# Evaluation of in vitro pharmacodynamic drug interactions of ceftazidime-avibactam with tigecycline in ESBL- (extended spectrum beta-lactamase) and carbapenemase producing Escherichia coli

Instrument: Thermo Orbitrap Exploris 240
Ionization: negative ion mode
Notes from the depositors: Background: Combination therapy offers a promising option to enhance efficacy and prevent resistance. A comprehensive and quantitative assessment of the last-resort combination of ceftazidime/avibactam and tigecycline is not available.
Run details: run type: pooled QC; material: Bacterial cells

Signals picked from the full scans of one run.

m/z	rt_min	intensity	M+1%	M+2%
173.084	6.28	2.9e5	-	-
109.041	6.28	2.7e5	-	-
132.057	6.28	2.6e5	-	-
171.068	6.28	2.5e5	-	-
186.079	6.28	2.3e5	-	-
153.061	6.28	1.8e5	13	46
157.052	6.28	1.7e5	-	-
172.063	6.28	1.7e5	-	-
225.090	6.28	1.6e5	-	-
163.909	6.28	1.5e5	-	-
198.079	6.28	1.5e5	-	-
213.090	6.28	1.5e5	-	-
91.030	6.28	1.5e5	-	-
159.068	6.28	1.4e5	-	-
145.052	6.28	1.4e5	-	-
131.036	6.28	1.3e5	-	-
133.052	6.28	1.3e5	-	-
252.101	6.28	1.2e5	-	-
163.063	6.28	1.1e5	-	-
227.105	6.28	1.1e5	-	-
212.095	6.28	1.0e5	-	-
200.094	6.28	9.8e4	-	-
125.899	6.29	2.1e5	-	-
281.099	6.30	1.3e6	8	3
137.105	6.30	8.6e5	-	-
83.025	6.30	4.4e5	-	-
347.079	6.30	1.7e5	-	-
89.025	6.31	9.6e5	-	-
172.832	6.31	4.2e5	-	-
353.968	6.32	4.3e5	12	55
351.971	6.32	3.4e5	12	-
287.995	6.32	1.2e5	-	-
61.018	6.35	2.1e6	-	-
212.016	6.35	1.2e5	-	-
179.038	6.35	1.2e5	-	-
106.041	6.36	2.6e5	-	-
212.835	6.38	2.2e5	-	-
179.038	6.41	1.1e5	-	-
89.025	6.42	1.2e6	-	-
222.874	6.42	1.8e5	-	-
137.105	6.43	6.1e5	-	-
214.833	6.43	1.9e5	-	-
224.871	6.44	1.6e5	11	40
61.018	6.45	2.0e6	-	-
199.850	6.45	1.3e6	-	-
156.991	6.47	6.3e5	-	-
73.030	6.47	4.7e5	-	-
203.845	6.47	1.2e5	-	-
221.801	6.48	2.0e6	-	-
61.018	6.48	2.0e6	-	-
89.025	6.48	1.2e6	4	5
136.863	6.48	8.2e5	-	-
201.848	6.48	7.6e5	-	-
83.025	6.48	3.4e5	-	-
198.853	6.48	3.1e5	11	58
182.922	6.48	1.8e5	-	-
225.796	6.52	1.3e6	-	-
199.851	6.52	7.2e5	-	-
125.900	6.52	2.4e5	-	-
328.046	6.52	1.1e5	-	-
176.826	6.53	6.2e5	-	-
180.924	6.53	4.2e5	5	-
227.794	6.53	3.1e5	-	-
245.845	6.53	2.8e5	-	-
89.025	6.54	1.2e6	-	-
173.831	6.54	4.5e5	-	-
175.829	6.54	1.5e5	-	-
247.843	6.56	2.8e5	-	-
89.025	6.57	1.1e6	-	-
249.841	6.57	1.1e5	-	-
61.018	6.58	2.1e6	-	-
156.991	6.58	5.5e5	-	-
106.041	6.59	2.8e5	-	-
125.900	6.60	2.1e5	-	-
73.030	6.61	5.6e5	-	-
230.767	6.61	1.4e5	-	-
61.018	6.62	2.1e6	-	-
154.058	6.62	6.9e5	-	-
176.826	6.62	6.6e5	-	-
179.038	6.62	1.0e5	-	-
234.762	6.63	1.4e5	-	-
232.764	6.64	1.7e5	-	-
61.018	6.67	2.0e6	-	-
173.832	6.67	4.2e5	-	-
182.922	6.68	1.4e5	-	-
61.018	6.72	1.9e6	-	-
121.089	6.72	1.4e6	-	-
83.025	6.73	4.3e5	-	-
288.193	6.74	3.2e5	17	-
125.900	6.74	2.3e5	-	-
264.149	6.75	1.8e5	10	29
61.018	6.76	2.0e6	-	-
134.895	6.76	4.0e5	-	-
73.030	6.78	6.6e5	-	-
61.018	6.80	1.9e6	4	-
165.020	6.82	2.0e6	-	-
125.900	6.82	2.6e5	-	-
136.863	6.83	8.7e5	-	-
61.018	6.84	2.0e6	4	-
213.125	6.84	3.6e5	10	-
106.041	6.85	1.8e6	-	-
83.025	6.85	8.1e5	3	-
65.015	6.85	5.3e5	-	-
121.030	6.85	5.0e5	7	-
166.023	6.85	2.2e5	9	-
91.030	6.85	1.7e5	-	-
124.052	6.85	1.4e5	-	-
132.057	6.85	1.3e5	-	-
203.940	6.85	1.2e5	-	-
145.052	6.85	1.1e5	-	-
89.025	6.87	9.7e5	-	-
73.030	6.87	7.0e5	-	-
356.172	6.89	1.2e5	-	-
106.041	6.91	6.8e5	-	-
203.092	6.91	3.1e5	-	-
219.066	6.91	1.5e5	-	-
134.895	6.92	9.3e5	-	-
254.956	6.92	1.2e5	-	-
256.953	6.93	1.2e5	-	-
143.035	6.93	1.0e5	-	-
61.018	6.94	1.9e6	-	-
120.085	6.94	4.2e5	-	-
171.834	6.94	2.9e5	-	-
194.906	6.94	2.0e5	-	-
136.892	6.95	2.8e5	-	-
116.929	6.95	1.5e5	-	-
135.895	6.96	1.2e5	-	-
179.047	6.96	1.0e5	-	-
61.018	6.99	1.9e6	-	-
171.067	7.00	1.5e6	8	-
106.041	7.00	1.5e6	-	-
83.025	7.00	8.1e5	-	-
109.041	7.00	1.9e5	-	-
68.014	7.00	1.5e5	-	-
124.052	7.00	1.3e5	-	-
91.030	7.00	1.2e5	-	-
132.057	7.00	1.2e5	-	-
145.052	7.00	1.1e5	-	-
103.040	7.00	1.1e5	-	-
127.077	7.00	1.0e5	-	-
134.865	7.01	1.9e6	-	-
167.837	7.01	7.2e5	-	-
169.834	7.01	6.7e5	-	-
171.832	7.01	2.8e5	-	-
172.958	7.01	1.0e5	-	-
173.829	7.01	9.8e4	-	-
65.015	7.02	2.7e5	-	-
208.935	7.02	2.7e5	-	-
286.912	7.02	1.3e5	-	-
232.925	7.02	1.0e5	-	-
134.895	7.03	9.0e5	-	-
210.932	7.03	1.1e5	-	-
134.865	7.04	2.0e6	-	-
136.863	7.04	9.9e5	-	-
179.038	7.04	1.2e5	-	-
127.001	7.05	2.5e5	-	-
61.018	7.06	2.0e6	-	-
114.056	7.07	7.4e5	-	-
89.025	7.10	9.7e5	-	-
142.021	7.14	1.1e5	-	-
156.991	7.15	7.7e5	-	-
136.863	7.16	1.1e6	-	-
146.966	7.16	6.1e5	-	-
251.918	7.17	3.5e5	12	49
201.076	7.17	1.8e5	-	-
155.874	7.17	1.1e5	-	-
114.056	7.18	2.2e6	-	-
252.940	7.18	1.2e6	-	-
196.059	7.18	1.1e5	-	-
254.937	7.19	1.4e6	7	39
247.923	7.19	7.9e5	6	110
258.933	7.19	2.9e5	-	-
182.922	7.19	1.6e5	-	-
136.863	7.20	1.2e6	-	-
171.835	7.20	7.0e5	-	-
83.025	7.20	3.9e5	-	-
61.018	7.21	2.1e6	-	-
73.030	7.21	4.4e5	-	-
197.852	7.22	2.0e6	7	24
195.855	7.22	1.6e6	-	-
156.991	7.22	8.7e5	-	-
201.026	7.22	2.4e5	-	-
231.979	7.22	1.5e5	-	-
194.878	7.22	1.5e5	-	-
192.881	7.22	1.3e5	-	-
240.970	7.23	1.1e6	7	56
217.003	7.23	1.1e6	-	-
234.976	7.23	5.0e5	9	42
244.966	7.23	4.1e5	-	-
201.848	7.23	3.6e5	-	-
171.834	7.24	1.0e6	-	-
125.900	7.24	4.2e5	-	-
179.038	7.24	1.2e5	-	-
173.831	7.25	9.6e5	-	-
367.893	7.25	2.1e5	-	-
365.896	7.25	2.0e5	-	-
118.070	7.25	1.6e5	-	-
123.902	7.26	1.2e6	-	-
121.089	7.26	1.0e6	-	-
218.922	7.27	1.2e5	-	-
